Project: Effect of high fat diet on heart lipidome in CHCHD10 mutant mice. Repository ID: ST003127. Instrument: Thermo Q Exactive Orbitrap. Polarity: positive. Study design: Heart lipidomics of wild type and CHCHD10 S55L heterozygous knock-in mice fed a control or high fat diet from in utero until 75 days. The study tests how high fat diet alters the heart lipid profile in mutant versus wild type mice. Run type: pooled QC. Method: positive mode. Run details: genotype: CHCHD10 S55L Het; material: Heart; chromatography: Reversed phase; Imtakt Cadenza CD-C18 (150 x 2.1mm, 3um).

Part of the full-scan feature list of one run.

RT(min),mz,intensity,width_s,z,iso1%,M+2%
22.16,907.7769,2.7e6,28,-,-,-
22.16,937.7430,1.1e6,16,1,70,26
22.16,679.5622,1.0e6,9,-,-,-
22.16,682.6331,6.7e5,10,1,60,-
22.18,563.5388,7.6e6,9,1,39,9
22.18,657.5795,4.7e6,8,1,51,16
22.18,603.5325,3.5e6,12,-,-,-
22.18,537.5218,1.9e6,8,1,37,-
22.18,598.5759,1.4e6,12,1,48,-
22.18,721.7168,1.2e6,14,-,-,-
22.18,624.5919,1.1e6,19,-,-,-
22.21,692.6176,8.3e6,9,1,48,11
22.21,749.7477,4.8e6,12,1,57,17
22.21,735.7320,3.7e6,12,1,44,-
22.21,686.5839,3.4e6,11,1,44,-
22.21,654.6377,2.3e6,10,1,48,-
22.21,589.5546,2.0e6,15,1,50,-
22.21,692.6635,2.0e6,12,1,48,-
22.21,706.6794,1.5e6,11,1,38,-
22.21,612.6068,1.3e6,11,1,43,-
22.21,555.5340,1.2e6,8,1,36,-
22.21,697.5725,1.2e6,9,1,43,-
22.21,610.6107,5.7e5,10,1,57,-
22.21,638.6063,5.1e5,8,-,-,-
22.21,684.6488,4.3e5,15,-,-,-
22.21,369.3509,4.2e5,23,-,-,-
22.21,756.6128,3.7e5,5,-,-,-
22.23,846.6928,6.8e6,10,1,53,18
22.23,872.7078,5.4e6,10,1,59,18
22.23,806.6856,1.3e6,20,1,67,-
22.23,786.6363,1.0e6,19,1,45,-
22.23,894.6915,7.6e5,13,1,58,-
22.23,365.3044,6.6e5,8,-,-,-
22.25,660.5680,2.7e6,10,1,45,-
22.25,780.6688,2.0e6,11,1,53,-
22.25,586.5908,1.7e6,8,1,52,-
22.25,754.6538,1.6e6,11,1,46,-
22.25,680.6648,1.4e6,8,1,43,-
22.25,264.2679,7.7e5,10,-,-,-
22.25,760.6186,7.6e5,10,1,60,-
22.25,922.7238,6.6e5,12,1,67,-
22.25,674.6425,4.0e5,8,-,-,-
22.27,723.7321,6.0e6,8,1,52,14
22.27,709.7165,4.2e6,8,1,54,15
22.27,666.6473,2.4e6,8,1,43,-
22.27,580.6017,1.3e6,10,1,41,-
22.27,695.6984,1.2e6,7,1,61,-
22.27,809.6981,5.9e5,12,-,-,-
22.27,1006.7811,5.1e5,13,1,74,-
22.27,826.7095,4.4e5,15,-,-,-
22.30,369.3359,6.0e5,8,-,-,-
22.30,625.5949,5.3e5,17,-,-,-
22.32,824.6537,5.3e6,10,1,68,20
22.32,843.7300,5.0e6,13,1,56,18
22.32,668.5808,9.2e5,11,1,55,-
22.32,898.7228,7.9e5,14,1,61,-
22.32,846.6343,3.7e5,6,-,-,-
22.32,789.6550,3.5e5,6,-,-,-
22.34,694.5968,3.7e6,10,1,45,12
22.34,720.6127,2.8e6,10,1,45,15
22.34,909.7128,8.1e5,8,1,44,-
22.37,906.7730,5.1e6,28,-,-,-
22.37,749.5470,2.6e6,6,1,72,24
22.37,771.6024,1.5e6,8,1,31,-
22.37,880.7559,1.3e6,30,-,-,-
22.37,981.2766,9.7e5,8,1,79,50
22.37,765.5219,7.8e5,7,-,-,-
22.37,935.7286,4.3e5,7,-,-,-
22.37,535.3784,3.8e5,6,-,-,-
22.37,495.4044,3.7e5,8,-,-,-
22.39,768.6701,4.0e6,10,1,51,16
22.39,980.2771,9.0e5,8,-,-,-
22.39,626.5902,6.0e5,7,-,-,-
22.39,645.4883,5.8e5,10,1,59,-
22.39,982.7817,5.7e5,11,2,85,-
22.39,1036.7665,4.3e5,7,-,-,-
22.39,1080.8183,3.9e5,6,-,-,-
22.41,597.4871,7.2e6,11,1,42,-
22.41,794.6857,4.6e6,11,1,55,19
22.41,680.6172,1.9e6,12,1,51,-
22.41,792.5523,1.8e6,15,1,50,-
22.41,1014.7856,7.9e5,9,1,67,-
22.41,758.6265,7.5e5,9,-,-,-
22.41,820.7008,7.5e5,22,1,65,-
22.41,646.6120,5.7e5,17,-,-,-
22.41,577.4251,5.6e5,9,-,-,-
22.41,467.3151,5.4e5,7,-,-,-
22.41,961.7000,4.2e5,11,1,83,-
22.41,660.9524,3.7e5,23,-,-,-
22.44,904.7581,8.4e6,13,1,59,-
22.44,930.7736,4.7e6,13,1,73,-
22.44,651.6466,4.7e6,8,1,27,-
22.44,654.6022,2.7e6,8,1,54,-
22.44,812.6958,2.3e6,10,-,-,-
22.44,830.6612,2.3e6,8,1,49,-
22.44,674.6067,2.2e6,10,1,44,-
22.44,577.5186,2.0e6,15,-,-,-
22.44,878.7429,1.8e6,14,-,-,-
22.44,879.7434,1.7e6,14,-,-,-
22.44,1031.8072,1.6e6,14,1,54,27
